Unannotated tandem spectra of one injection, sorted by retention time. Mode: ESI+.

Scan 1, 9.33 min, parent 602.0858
# Dominant (60-100%)
599.4291 438.2871 447.2896 409.2692 443.3505 117.0908
# Major (25-60%)
600.4269 157.1020 444.3582 380.2466 563.3746 228.8168 186.1254 215.1482 244.1711 175.1334 115.0740 267.1805 233.1720 319.1926 505.3365 467.3138 273.1815 248.1657 599.0541 302.2163 371.2498 157.1214

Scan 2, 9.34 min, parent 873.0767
# Dominant (60-100%)
873.0792
# Major (25-60%)
870.1013 870.5997
# Minor (5-25%)
871.5759 593.2789 871.1011 87.0436 850.0723 533.2576 849.5703
# Trace (0-5%)
592.2678 203.1301 850.5821 594.2824 710.6697 233.1750 821.0547 157.1228 81.0296 417.2478 175.1304 869.6255 460.2265 692.6589 459.2198 145.0839 649.4127 591.3693

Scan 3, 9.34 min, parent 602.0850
# Dominant (60-100%)
247.8305 389.2484 117.0905 215.1450 447.2935 175.1328
# Major (25-60%)
443.3487 302.2080 273.1883 409.2650 99.0795 599.4326 505.3330 286.8652 563.3771 467.3122 496.3230 267.1784 81.0303 115.0757 186.1252 599.7312 380.2433 600.4266 444.3514 87.0427 233.1790 438.7859

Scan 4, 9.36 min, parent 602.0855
# Dominant (60-100%)
247.8303 267.1788 505.3315 186.1235 81.0312 117.0905 273.1887
# Major (25-60%)
438.2865 99.0798 380.2450 447.2920 467.3095 175.1305 599.7398 599.4396 599.4110 389.2504 302.2058 438.7872 351.2210 101.0956 467.8045 313.2011 233.1730 409.7764 215.1432 563.3745
# Minor (5-25%)
409.2678

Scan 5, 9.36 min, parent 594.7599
# Dominant (60-100%)
117.0904 195.8068 137.1063
# Major (25-60%)
233.1727 175.1329 108.0850 215.1536 264.2677 576.5736 563.3781 505.3395 99.0797 186.1257 166.1257 157.1234 244.1635 206.1401
# Minor (5-25%)
81.0310 310.3129 389.2481 561.3691 101.0962 177.1181 115.0772 273.1752 87.0419 236.2372 262.1868

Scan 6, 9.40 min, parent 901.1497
# Dominant (60-100%)
901.1508
# Major (25-60%)
447.2922 621.4136 679.4589 563.3785 737.5016 795.5418 389.2511 505.3358
# Minor (5-25%)
853.5878 117.0891 99.0789 854.5865 897.6683 899.6407 175.1326 157.1260 331.2073 680.4646 506.3374 157.1057 115.0735 899.1793 291.2197 738.5098 622.4180 302.2097 313.1981

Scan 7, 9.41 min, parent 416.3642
# Dominant (60-100%)
416.3651
# Major (25-60%)
151.0745
# Minor (5-25%)
191.1045 150.0685
# Trace (0-5%)
152.0806 177.0917 123.0783 164.0842 135.0799 205.1208 192.1095

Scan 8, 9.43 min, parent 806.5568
# Dominant (60-100%)
806.5634
# Major (25-60%)
803.5692 804.5832
# Minor (5-25%)
802.6041 99.0796 235.1608 804.0861 157.1200 802.5372 153.0942 229.1447 803.4493 175.1344 200.1120 233.1725 311.1709 203.1264 727.9140 292.2116 313.2084 612.0593 399.3068 423.3552 550.3585 621.3608
# Trace (0-5%)
183.1398 324.2540 802.8427

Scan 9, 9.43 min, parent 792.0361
# Dominant (60-100%)
792.0368
# Major (25-60%)
789.5579
# Minor (5-25%)
157.1218 790.0689 99.0799 789.0500 235.1576 768.5246 769.0355 788.5643 365.1342 747.4976 789.4241 788.0911 177.1207 206.1169 203.1329 769.5235
# Trace (0-5%)
545.3620 788.6562 784.6779 788.9119 215.1590 531.3082 602.4027 261.7087 337.1063 627.4973

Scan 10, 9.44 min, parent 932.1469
# Dominant (60-100%)
932.1478
# Major (25-60%)
930.6370
# Minor (5-25%)
929.6687 929.1705 930.1669 87.0444 928.6564 928.1594
# Trace (0-5%)
233.1755 796.5566 175.1355 621.4191 447.2994 738.5056 157.1001 679.4611 853.5972 157.1213 589.4544 930.5166 104.0739 680.4609 921.6693 99.0774 320.2355 923.9034 795.5331 117.0943

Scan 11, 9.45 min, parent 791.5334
# Dominant (60-100%)
791.5323
# Major (25-60%)
789.5570 789.0538
# Minor (5-25%)
117.0896 157.1212 206.1389 787.5479 789.6196 233.1759 227.2012 788.5715 788.5394 264.1838 769.0181 322.2196 203.1272 311.2942 293.2100 87.0479 99.0778 235.1005 747.4702 748.4808 177.1192 175.1299 319.7416 768.5373 788.6144

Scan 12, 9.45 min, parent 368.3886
# Dominant (60-100%)
368.3885
# Minor (5-25%)
366.1382
# Trace (0-5%)
88.0753 101.0679 366.3725 284.3002 366.0825 163.1349 228.2362 186.1973 248.2448 334.3227 83.0520 195.1778 200.2143 366.0379 277.0410 357.2485 155.0004 214.2125 235.1681 354.9974 102.0933 243.2209 365.1319 196.1360 259.1473

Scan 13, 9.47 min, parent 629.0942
# Dominant (60-100%)
629.0968
# Minor (5-25%)
627.4818 215.1475 186.1251 117.0901 625.4850
# Trace (0-5%)
626.4560 175.1367 306.2085 626.5120 267.1835 495.3203 505.3392 331.2147 343.1749 248.1631 447.2916 574.3947 157.1219 496.8298 247.8348 438.7877 115.0743 175.1192 627.1038

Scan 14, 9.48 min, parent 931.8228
# Dominant (60-100%)
931.8230
# Minor (5-25%)
929.8447 929.3455
# Trace (0-5%)
928.8508 117.1134 563.4852 737.6460 621.5374 928.3336 679.5927 389.3232 911.8013 505.4310 175.1678 853.7523 795.6991 447.3816 273.2385 927.8589 157.1496 796.7039 921.3321 99.0985 677.5825 912.8071 797.6984 622.5472 561.4634

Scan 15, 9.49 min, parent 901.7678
# Dominant (60-100%)
901.7711
# Major (25-60%)
899.7955
# Minor (5-25%)
899.2938 87.0608 879.2693 878.7598
# Trace (0-5%)
736.6715 81.0457 99.0995 879.7653 157.1522 897.8293 842.4083 261.2189 563.4840 898.8418 345.2890 899.4432 203.1657 319.2545 287.2433 737.6265 814.6944 359.2761 573.4642 117.1146 880.7686 827.2110

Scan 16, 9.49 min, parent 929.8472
# Dominant (60-100%)
929.8463
# Minor (5-25%)
737.6458 621.5403 679.5920 505.4330 853.7464 795.7039 175.1653 680.5989 563.4838 928.3294 911.8019 117.1119 447.3740 738.6461 87.0618 926.8749 99.0984 360.3206 795.6676 927.3715 389.3232 561.4637 927.8522 920.8301 796.6943 115.0946 921.3176

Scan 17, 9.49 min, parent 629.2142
# Dominant (60-100%)
629.2152
# Minor (5-25%)
117.1138 621.5315 627.6108
# Trace (0-5%)
81.0461 563.4831 447.3781 175.1706 247.8768 389.3308 186.1603 505.4369 467.3991 215.1812 438.8755 371.3170 302.2738 619.5200 625.6127 305.9313 331.2757 626.6262 273.2414 233.2226 286.9071 574.5114 409.3392

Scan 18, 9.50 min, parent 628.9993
# Dominant (60-100%)
628.9987
# Minor (5-25%)
625.7336 267.2815 117.1347
# Trace (0-5%)
186.1952 247.9234 175.2006 157.1821 447.4662 627.3481 101.1340 626.7412 302.3215 99.1178 273.2864 81.0608 233.2653 563.6004 438.4512 215.2251 505.5291 561.5672 622.6574 409.9212 621.6520 331.3394 157.1633 389.3940

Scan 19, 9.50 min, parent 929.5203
# Dominant (60-100%)
929.5220
# Major (25-60%)
563.5906 621.6469 679.7249
# Minor (5-25%)
737.7823 175.1996 853.9160 117.1358 795.8414 927.0439 927.5416 447.4662 505.5197 738.7880 911.9667 101.1343 448.4616 99.1196 390.4091 796.8633 506.5260 273.2908 157.1781 313.3133 912.9759 680.7122 233.2646 564.5953

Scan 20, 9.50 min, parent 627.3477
# Dominant (60-100%)
625.7248 117.1356 305.9879 175.1995
# Major (25-60%)
247.9265 467.4832 244.2623 621.6674 447.4595 554.5799 505.5193 313.3178 81.0619 267.2788 157.1637 137.1591 496.5277 622.6624 331.3416 438.4488
# Minor (5-25%)
371.3831 325.3395 525.5480 563.5944 389.3946 99.1141 233.2661

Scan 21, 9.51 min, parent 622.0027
# Dominant (60-100%)
117.1344 619.6052
# Major (25-60%)
81.0616 619.3146 186.1951 619.7108 505.5284 273.2866 389.3917 215.2288 447.4602 157.1641 267.2757 438.4485 409.4245 380.3940 244.2589 233.2657 247.2558 496.5205 101.1320 618.9826
# Minor (5-25%)
99.1188 467.4802 302.3192 175.1980 602.8131 351.8542

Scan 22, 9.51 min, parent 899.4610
# Dominant (60-100%)
899.4664
# Major (25-60%)
87.0766 878.9292 879.4252 879.9158
# Minor (5-25%)
897.4802 842.2357 145.1395 842.5779 896.9904 842.9019 203.2070 896.0529 880.4374 841.8962 895.9706 345.3483 823.8672 895.0447 545.5676 115.1167 815.8552 475.4622 157.1849 101.1135 108.1253 850.4003 261.2736

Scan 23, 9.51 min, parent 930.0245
# Dominant (60-100%)
930.0250
# Minor (5-25%)
679.7216 505.5238 621.6554 737.7831 175.1986 795.8495 117.1344 927.0448 928.5203 853.9083 928.0451 927.5404 563.5883 921.5044 447.4593 389.3984 911.9747 680.7249 921.0045
# Trace (0-5%)
622.6553 99.1180 331.3424 854.9171 445.4521 738.7841 157.1806 101.1344

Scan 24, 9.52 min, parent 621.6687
# Dominant (60-100%)
117.1359 619.6022 175.1997 447.4598 248.2592 81.0611
# Major (25-60%)
505.5286 267.2781 99.1172 409.4269 186.1967 247.9207 618.9817 115.1184 233.2632 215.2237 273.2901 619.6665 244.2599 619.3139 467.4854 438.9615 467.9944
# Minor (5-25%)
306.3246 351.3584 429.4460 302.8232 228.9073

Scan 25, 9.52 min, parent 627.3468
# Dominant (60-100%)
625.7371 621.6575
# Major (25-60%)
247.9239 117.1348 186.1992 505.5262 389.3999 409.4247 447.4655 175.2002 305.9908 81.0606 467.4827 233.2615 563.5885 215.2271 302.3242 345.0409 99.1184 267.2736 313.3158 273.2914 302.8268
# Minor (5-25%)
438.9573 317.3028 351.3534 627.3553 331.3576

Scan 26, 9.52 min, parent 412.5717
# Dominant (60-100%)
97.1362 83.1172 381.4439 135.1696 130.1746
# Major (25-60%)
170.2207 81.1011 125.1449 101.0872 159.1753 151.1271 163.2127 179.1749 100.1114 227.2269 95.1200 137.1442 245.2772 339.3091 79.0837 93.1037 123.1657 133.1501 410.5013 109.1414 257.0992 362.3770 131.1314

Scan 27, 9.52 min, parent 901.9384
# Dominant (60-100%)
901.9426
# Major (25-60%)
899.9661
# Minor (5-25%)
899.4615 87.0766 878.9366
# Trace (0-5%)
899.6187 879.4208 879.9297 203.2064 900.2798 736.8312 258.2639 842.9003 88.0830 850.4005 287.2945 273.2921 898.9932 737.7969 341.3171 842.5736 880.4427 900.3889 899.0959 475.4739 417.4013 631.6375 229.2301

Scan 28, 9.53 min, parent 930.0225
# Dominant (60-100%)
930.0245
# Minor (5-25%)
737.7858 679.7192 621.6487 563.5877 447.4619 505.5285 927.0505 389.4009 927.5460 175.1999 795.8464 117.1353 928.5074 853.9074 99.1188 928.0513 233.2626 680.7222 911.9724 157.1829
# Trace (0-5%)
912.9745 738.7876 101.1341 796.8574 331.3535 561.5753 564.5931

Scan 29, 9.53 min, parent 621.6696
# Dominant (60-100%)
267.2796 619.6059 247.9250 186.1940 117.1343
# Major (25-60%)
447.4614 619.3168 99.1178 618.9797 175.2008 389.4019 81.0620 409.9224 409.4184 563.5941 505.5269 305.9874 467.4962 273.2900 248.2603 244.7648 215.2283 380.3929 244.2616 313.3162 371.3816 115.1180
# Minor (5-25%)
379.3830

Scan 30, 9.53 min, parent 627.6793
# Dominant (60-100%)
625.7371 317.2911 505.5268 627.6866 117.1349 267.2784 186.1936
# Major (25-60%)
273.2887 215.2235 81.0621 447.4628 621.6509 175.2007 244.2558 389.3979 247.9252 409.4222 99.1179 305.9897 371.3838 233.2630 306.3232 448.4727 302.3246 248.2592 157.1813 331.3419
# Minor (5-25%)
429.4427

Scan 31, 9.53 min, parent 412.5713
# Dominant (60-100%)
83.1145 365.8349 114.1404 131.0481 394.4863
# Major (25-60%)
244.2800 282.3481 313.1277 210.2424 173.1613 99.0832 284.9299 119.1310 123.1598 135.1663 243.2673 339.3898 200.1913 158.1639 327.2453 157.1472 285.3582 322.0712 315.1972

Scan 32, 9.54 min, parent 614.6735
# Dominant (60-100%)
117.1341 175.1987 137.1595 115.1202 166.1899
# Major (25-60%)
447.4595 215.2276 87.0786 108.1278 611.7052 99.1174 233.2633 389.4002 611.6218 195.8814 291.3254 505.5273 612.6525
# Minor (5-25%)
81.0606 195.2227 331.3351 273.2999 612.1219 186.1954 327.3125 101.1356 302.3213 563.5820

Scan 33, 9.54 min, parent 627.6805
# Dominant (60-100%)
625.7379 317.2948 409.4230 447.4669 99.1179 247.9258 117.1350 621.6588 267.2792
# Major (25-60%)
389.3960 438.4515 305.9876 186.1941 215.2271 244.2531 248.2612 380.3934 345.0375 81.0605 563.5909 273.2896 438.9500 505.5353 467.4883 233.2569 175.1975 115.1169 302.3201

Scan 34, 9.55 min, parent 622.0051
# Dominant (60-100%)
117.1357 619.6026 247.9243
# Major (25-60%)
389.3975 81.0615 244.2603 99.1183 215.2280 447.4651 175.2006 505.5231 619.6660 233.2615 248.2564 438.4561 496.5145 371.3798 267.2798 409.4139 563.5894 380.8950 618.9786 157.1651 619.7308 351.3590
# Minor (5-25%)
438.9626 302.3248 186.1943

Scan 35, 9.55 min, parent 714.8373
# Dominant (60-100%)
414.4576
# Major (25-60%)
415.4617
# Minor (5-25%)
711.8088 339.3990 321.3792 710.8057
# Trace (0-5%)
158.1402 712.7537 416.4717 712.8044 87.0782 432.4695 213.2420 429.4289 211.2303 318.3239 149.1886 215.2643 201.2346 159.1712 171.1814 101.1337 696.8107 243.2619 229.2427 136.1746 322.3849 189.2350

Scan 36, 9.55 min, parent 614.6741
# Dominant (60-100%)
117.1354 108.1264 175.2004
# Major (25-60%)
137.1584 166.1917 99.1182 215.2309 611.6241 195.8786 273.2946
# Minor (5-25%)
244.2578 115.1180 157.1816 233.2638 224.2565 389.3987 186.1939 101.1345 87.0764 81.0609 279.3061 447.4587 195.2238 611.6917 563.5902 253.9440 264.2829 612.1218

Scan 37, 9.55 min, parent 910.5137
# Dominant (60-100%)
117.1354 233.2639
# Major (25-60%)
262.2950 291.3257 175.1985 101.1334 115.1174
# Minor (5-25%)
159.2005 166.1881 137.1583 99.1165 204.2305 349.3927 320.3560 87.0770 378.4328 157.1774 597.6498 291.8321 541.6096 657.7247 542.6206 262.8035 271.3033 229.2290 234.2652 738.8309 118.1382

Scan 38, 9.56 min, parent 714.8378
# Dominant (60-100%)
414.4581
# Major (25-60%)
415.4605
# Minor (5-25%)
339.3985 711.8079 696.8215 714.8284
# Trace (0-5%)
416.4629 215.2611 710.7971 432.4783 158.1405 175.2148 712.7936 321.3800 433.4758 340.4006 243.2686 697.8275

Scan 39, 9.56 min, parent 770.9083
# Dominant (60-100%)
752.8885 590.7767
# Major (25-60%)
753.8926 572.7559 591.7801
# Minor (5-25%)
485.4711 573.7609 574.7720 754.9032 117.1367 115.1166 608.7911 767.8463 87.0770 229.2247 486.4828 487.5009 175.1969 513.5179 560.7461 239.7570 768.8361 121.1459 200.1959 235.2446 768.9244 233.2663 767.7996

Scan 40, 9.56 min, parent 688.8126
# Dominant (60-100%)
414.4569 401.3817
# Major (25-60%)
685.7652 686.7643 415.4629
# Minor (5-25%)
402.3858 339.3966 215.2624 403.3876 414.3941 685.6839 229.2473 670.7918 416.4667
# Trace (0-5%)
157.1581 629.6694 158.1412 101.1105 201.2385 626.6205 161.1947 648.6132 321.3794 432.4770 686.7038 686.3922 667.8720 211.2318

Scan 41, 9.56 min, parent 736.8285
# Dominant (60-100%)
736.8273
# Minor (5-25%)
733.8124
# Trace (0-5%)
454.4665 101.1109 734.7624 689.7004 734.8085 166.1606 414.4574 734.2704 733.8804 273.2870 662.7787 577.6713 592.8248 733.9354 99.1203 311.3251 339.3351 408.2955 513.9363 661.7712 695.7831 229.2455 485.4590 477.4228 477.4595 735.2578

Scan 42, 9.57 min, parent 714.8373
# Dominant (60-100%)
414.4585
# Minor (5-25%)
415.4595 714.8351 339.3989 711.8026
# Trace (0-5%)
416.4654 432.4753 696.8130 201.2417 229.2468 321.3786 158.1413 211.2264 712.8104 187.2215 340.3950 135.1707

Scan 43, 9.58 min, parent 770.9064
# Dominant (60-100%)
752.8890 590.7766
# Major (25-60%)
753.8925 572.7561 87.0773 591.7783
# Minor (5-25%)
608.7830 767.8735 767.8222 215.2299 487.4754 279.3102 262.2954 574.7815 81.0601 560.7574 573.7637 592.7859 754.9037 135.1665 486.4762 770.9125 395.4181 233.2589 753.8168 767.9304 273.2874 157.1642

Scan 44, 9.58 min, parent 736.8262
# Dominant (60-100%)
736.8296
# Minor (5-25%)
734.7797 689.7015 733.8213
# Trace (0-5%)
454.4657 733.7776 414.4535 101.1080 99.1180 476.4631 204.2321 495.5383 661.7685 485.4604 589.9845 691.7004 145.1548 734.2874 117.1404 237.2012 732.8331 733.6893 417.1693 421.4183 109.1386 718.7975 322.3463 388.3929

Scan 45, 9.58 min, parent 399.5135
# Dominant (60-100%)
109.1063 97.1003
# Major (25-60%)
110.1124 109.1398 175.2179 173.1978 95.1264 397.4659 161.1935
# Minor (5-25%)
177.1564 127.1646 163.1341 209.2350 247.3098 117.1156 217.2760 123.1256 297.3642 354.3677 135.1693 177.1979 255.3071 342.8738 149.1931 287.1842 303.3559 265.0839 299.2794

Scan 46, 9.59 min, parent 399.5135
# Dominant (60-100%)
97.0998 109.1048 133.1504
# Major (25-60%)
159.1761 251.2116 119.1344 81.1002 227.2690 149.1807
# Minor (5-25%)
175.2159 121.1373 160.1846 231.2328 299.2709 121.1149 346.3979 95.1203 137.1833 353.3574 397.4311 123.1295 165.1916 99.0200 135.1655 162.1706 174.1946 217.1800 243.1929

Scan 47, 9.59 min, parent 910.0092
# Dominant (60-100%)
117.1343 175.1988
# Major (25-60%)
233.2621 108.1274 291.3275 87.0757 115.1188
# Minor (5-25%)
262.2957 157.1802 204.2308 233.7631 349.3898 99.1173 541.5958 166.1930 159.1941 910.0205 137.1562 101.1340 378.4209 425.4717 133.1344 195.2260 200.2002 906.0240 329.3735 135.1537 234.2611

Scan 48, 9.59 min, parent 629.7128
# Dominant (60-100%)
317.2935
# Minor (5-25%)
318.2982 563.5841 627.7332 247.9256 175.1963 626.7473 627.6827 621.6619 345.3315 389.4030 305.9869 505.5222 99.1179 447.4623 117.1357 81.0604 496.5173 286.9696 409.4331 248.2630 467.9864 467.4692 267.2769 626.6260 525.5616 438.9554 331.3471

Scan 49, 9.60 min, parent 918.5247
# Dominant (60-100%)
273.2912 175.1988 679.7145 117.1346 244.2584 621.6544 331.3508 737.7848
# Major (25-60%)
99.1166 389.4078 157.1823 302.3256 916.9686 505.5235 101.1339 853.9081 447.4622 911.9797 563.5876 233.2630 159.1972 186.1948 273.7928 215.2280 87.0760 795.8465 115.1184 796.8503

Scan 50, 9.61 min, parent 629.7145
# Dominant (60-100%)
317.2917
# Major (25-60%)
626.7385 447.4617 627.7126 409.4191
# Minor (5-25%)
345.3360 621.6505 305.9900 117.1359 313.3182 247.9252 267.2792 505.5230 389.3994 87.0768 345.0282 248.2607 186.1975 331.3337 306.3206 318.2956 497.0241 273.2934 81.0618 233.2635 438.4620 157.1771 380.3792

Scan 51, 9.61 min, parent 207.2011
# Dominant (60-100%)
207.2023 165.1758
# Minor (5-25%)
148.1425 166.1618 124.1331
# Trace (0-5%)
84.0762 125.1205 83.0779 149.1510 147.1495 173.2076 190.1846 123.1204 83.0959 125.8488

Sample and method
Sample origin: Homo sapiens
Acquired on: maXis
Study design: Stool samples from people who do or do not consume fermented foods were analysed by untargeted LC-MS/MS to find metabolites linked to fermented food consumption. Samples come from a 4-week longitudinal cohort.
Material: feces
Project: Danone fermentation study
Tags: fecal, fermentation, fermented foods
